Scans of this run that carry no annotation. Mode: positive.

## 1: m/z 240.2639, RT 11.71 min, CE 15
<pre>
100.014 / 2406
123.085 / 2557
133.068 / 4062
150.072 / 2256
158.088 / 3986
176.996 / 1270
193.008 / 1203
195.130 / 1053
204.876 / 1053
205.121 / 1579
206.988 / 1955
210.119 / 1955
222.201 / 2031
225.960 / 2707
240.266 / 9999
</pre>

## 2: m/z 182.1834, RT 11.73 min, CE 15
<pre>
83.078 / 8207
93.061 / 2387
98.966 / 2986
123.083 / 3432
137.101 / 5522
156.069 / 3879
156.087 / 3730
167.007 / 9999
168.040 / 2685
182.185 / 3283
</pre>

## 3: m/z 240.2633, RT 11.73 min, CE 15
<pre>
69.035 / 956
70.057 / 2654
112.104 / 2442
128.056 / 1433
156.136 / 1009
162.980 / 1221
169.081 / 2230
183.042 / 1699
195.090 / 1009
200.088 / 1433
229.132 / 1752
240.265 / 9999
</pre>

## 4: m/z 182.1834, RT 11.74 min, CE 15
<pre>
58.057 / 9999
101.091 / 6967
110.058 / 6049
133.080 / 6059
138.087 / 7577
140.066 / 4545
155.109 / 5151
182.187 / 7880
</pre>

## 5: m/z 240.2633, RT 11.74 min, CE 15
<pre>
99.082 / 724
120.947 / 580
123.093 / 1123
126.042 / 1087
129.057 / 978
129.132 / 543
145.071 / 942
154.054 / 1014
169.126 / 1739
190.993 / 1232
196.102 / 580
198.913 / 761
224.093 / 1232
226.138 / 724
240.265 / 9999
</pre>

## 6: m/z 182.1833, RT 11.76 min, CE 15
<pre>
78.978 / 7392
81.036 / 9857
100.102 / 9130
123.059 / 7826
138.122 / 8261
154.113 / 6523
165.048 / 9999
</pre>

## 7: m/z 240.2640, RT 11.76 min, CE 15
<pre>
69.050 / 2182
84.072 / 785
148.945 / 1484
186.101 / 1164
188.101 / 873
190.996 / 989
197.101 / 436
213.032 / 2095
240.264 / 9999
</pre>

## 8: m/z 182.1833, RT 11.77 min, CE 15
<pre>
94.057 / 3022
106.055 / 2907
137.102 / 9999
148.070 / 4069
155.112 / 5234
157.059 / 4301
182.183 / 8954
</pre>

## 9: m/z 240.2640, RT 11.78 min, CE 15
<pre>
97.068 / 837
117.941 / 753
140.101 / 1255
153.063 / 627
158.086 / 1046
163.009 / 1422
166.079 / 1004
174.095 / 669
180.167 / 795
184.837 / 1882
186.215 / 1130
198.132 / 1088
208.032 / 586
215.105 / 669
223.116 / 711
224.155 / 1465
240.264 / 9999
</pre>

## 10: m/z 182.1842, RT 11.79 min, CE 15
<pre>
96.872 / 9999
100.103 / 632
135.061 / 3010
135.080 / 743
168.039 / 1152
182.183 / 1224
</pre>

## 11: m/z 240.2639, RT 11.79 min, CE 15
<pre>
84.051 / 417
84.072 / 417
120.076 / 528
121.056 / 1555
149.099 / 889
153.053 / 666
155.050 / 417
159.110 / 528
159.887 / 639
161.037 / 2084
163.078 / 581
168.075 / 500
193.128 / 833
197.167 / 1055
203.108 / 583
223.121 / 1528
224.134 / 1222
240.265 / 9999
</pre>

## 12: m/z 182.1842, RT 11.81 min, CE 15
<pre>
84.071 / 3901
93.000 / 6586
100.104 / 9999
106.055 / 9999
167.065 / 8778
182.184 / 3415
</pre>

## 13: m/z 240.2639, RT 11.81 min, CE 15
<pre>
79.047 / 1185
84.075 / 749
118.057 / 1123
119.082 / 1185
144.085 / 1434
158.943 / 1123
177.064 / 686
198.913 / 998
225.053 / 468
240.262 / 9999
</pre>

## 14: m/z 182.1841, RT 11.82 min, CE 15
<pre>
95.050 / 3159
106.056 / 9999
138.103 / 1701
154.055 / 3830
155.053 / 2127
167.074 / 2978
182.186 / 7499
</pre>

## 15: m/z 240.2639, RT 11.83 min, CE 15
<pre>
75.017 / 983
92.047 / 774
107.051 / 447
122.940 / 1549
130.056 / 447
152.055 / 953
158.165 / 595
166.008 / 1072
171.077 / 655
177.091 / 2025
180.924 / 447
191.189 / 2502
193.161 / 1698
198.099 / 655
212.779 / 566
213.031 / 834
213.095 / 1847
223.104 / 804
224.077 / 774
224.116 / 476
240.265 / 9999
</pre>

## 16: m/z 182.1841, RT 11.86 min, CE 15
<pre>
102.952 / 3520
125.102 / 2534
126.084 / 2676
127.093 / 2778
138.010 / 3942
182.182 / 9999
</pre>

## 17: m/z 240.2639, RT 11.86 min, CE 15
<pre>
98.088 / 652
99.083 / 1920
99.862 / 1150
114.082 / 2303
140.028 / 1689
159.084 / 998
162.047 / 2265
162.082 / 691
182.979 / 1843
184.200 / 576
186.127 / 1382
197.099 / 729
226.055 / 1535
229.107 / 1498
240.266 / 9999
</pre>

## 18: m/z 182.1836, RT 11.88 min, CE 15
<pre>
122.972 / 2090
137.066 / 4477
138.935 / 9999
138.943 / 4030
143.075 / 4775
155.107 / 4030
165.096 / 2387
182.183 / 8525
</pre>

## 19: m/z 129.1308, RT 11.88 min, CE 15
<pre>
68.936 / 5751
72.483 / 4751
101.653 / 3750
112.109 / 9999
</pre>

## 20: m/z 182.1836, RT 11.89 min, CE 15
<pre>
112.104 / 3708
127.077 / 3872
141.093 / 6772
154.080 / 3386
182.185 / 9999
</pre>

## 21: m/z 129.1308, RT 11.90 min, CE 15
<pre>
118.262 / 9999
</pre>

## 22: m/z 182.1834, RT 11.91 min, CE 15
<pre>
98.954 / 1704
101.108 / 2221
106.055 / 3852
126.990 / 3110
157.067 / 1852
164.829 / 3630
168.045 / 1111
174.028 / 3110
182.182 / 9999
</pre>

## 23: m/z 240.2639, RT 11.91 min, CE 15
<pre>
84.074 / 731
98.050 / 710
111.060 / 581
121.052 / 817
122.932 / 1247
135.082 / 624
139.942 / 495
147.061 / 495
149.037 / 344
152.051 / 774
158.946 / 473
160.080 / 452
162.981 / 344
164.099 / 601
171.872 / 1656
177.100 / 666
179.092 / 559
179.111 / 882
192.997 / 323
196.199 / 495
197.063 / 688
201.011 / 688
224.106 / 989
224.937 / 452
240.264 / 9999
</pre>

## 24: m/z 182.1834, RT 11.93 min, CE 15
<pre>
93.049 / 9999
137.026 / 3395
140.098 / 5280
141.063 / 2829
167.056 / 2829
167.111 / 3959
182.185 / 8208
</pre>

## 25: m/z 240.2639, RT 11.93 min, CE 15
<pre>
148.137 / 650
155.082 / 1337
157.048 / 831
158.051 / 686
165.031 / 542
172.038 / 831
180.093 / 542
180.164 / 1733
182.033 / 975
193.162 / 722
199.118 / 795
206.992 / 722
211.095 / 1047
225.118 / 506
240.262 / 9999
</pre>

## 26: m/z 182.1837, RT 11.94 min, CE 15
<pre>
94.056 / 4633
106.054 / 4389
119.076 / 4877
154.972 / 3901
166.059 / 3659
168.025 / 3659
169.033 / 4877
174.006 / 4389
182.183 / 9999
</pre>

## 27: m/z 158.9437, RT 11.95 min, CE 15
<pre>
123.908 / 7660
131.821 / 5585
133.162 / 5000
138.871 / 9999
</pre>

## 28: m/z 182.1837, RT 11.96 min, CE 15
<pre>
67.987 / 1765
77.033 / 1882
83.079 / 4707
96.037 / 2314
100.104 / 3293
107.077 / 9999
124.039 / 3176
139.048 / 3176
141.100 / 6000
182.183 / 8705
</pre>

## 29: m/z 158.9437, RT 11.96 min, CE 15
<pre>
84.073 / 7142
131.078 / 6782
144.056 / 9999
</pre>

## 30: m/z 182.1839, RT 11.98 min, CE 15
<pre>
102.113 / 2812
113.087 / 9999
152.996 / 3828
153.107 / 2734
158.086 / 2890
165.098 / 1640
182.186 / 8827
</pre>

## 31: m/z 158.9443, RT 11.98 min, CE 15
<pre>
116.045 / 9999
</pre>

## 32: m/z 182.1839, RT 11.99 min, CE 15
<pre>
83.078 / 4399
85.055 / 1999
95.027 / 2066
100.104 / 1600
122.075 / 2060
138.084 / 1400
141.064 / 1733
150.028 / 3798
168.041 / 3798
182.182 / 9999
</pre>

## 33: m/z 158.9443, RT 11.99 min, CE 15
<pre>
74.840 / 5087
102.619 / 4912
120.974 / 3496
142.064 / 9999
</pre>

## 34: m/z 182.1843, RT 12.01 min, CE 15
<pre>
136.108 / 4626
138.048 / 3134
165.091 / 5224
182.183 / 9999
</pre>

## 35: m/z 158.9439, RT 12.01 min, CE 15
<pre>
159.281 / 9999
</pre>

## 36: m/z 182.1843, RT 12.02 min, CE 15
<pre>
83.079 / 3635
86.088 / 3491
93.053 / 9999
98.063 / 3064
109.070 / 2159
137.102 / 3296
141.063 / 3296
149.013 / 1704
164.971 / 3398
170.103 / 3408
182.183 / 8236
</pre>

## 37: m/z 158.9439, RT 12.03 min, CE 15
<pre>
62.855 / 1999
84.743 / 8871
95.053 / 4248
133.255 / 9999
</pre>

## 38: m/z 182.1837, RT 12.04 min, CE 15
<pre>
70.051 / 6220
83.076 / 4443
94.032 / 9999
95.042 / 6889
96.063 / 6664
112.030 / 5727
132.039 / 6220
158.050 / 5331
166.117 / 7778
167.050 / 7109
168.043 / 9999
182.181 / 4240
</pre>

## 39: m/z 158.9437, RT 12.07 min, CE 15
<pre>
147.312 / 9999
</pre>

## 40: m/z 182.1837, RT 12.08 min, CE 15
<pre>
75.066 / 1675
94.058 / 3156
100.104 / 2315
101.106 / 4211
115.046 / 9999
122.973 / 2420
137.028 / 1789
147.038 / 6948
167.124 / 3894
168.039 / 2510
182.183 / 5263
</pre>

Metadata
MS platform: Waters SYNAPT G2-S
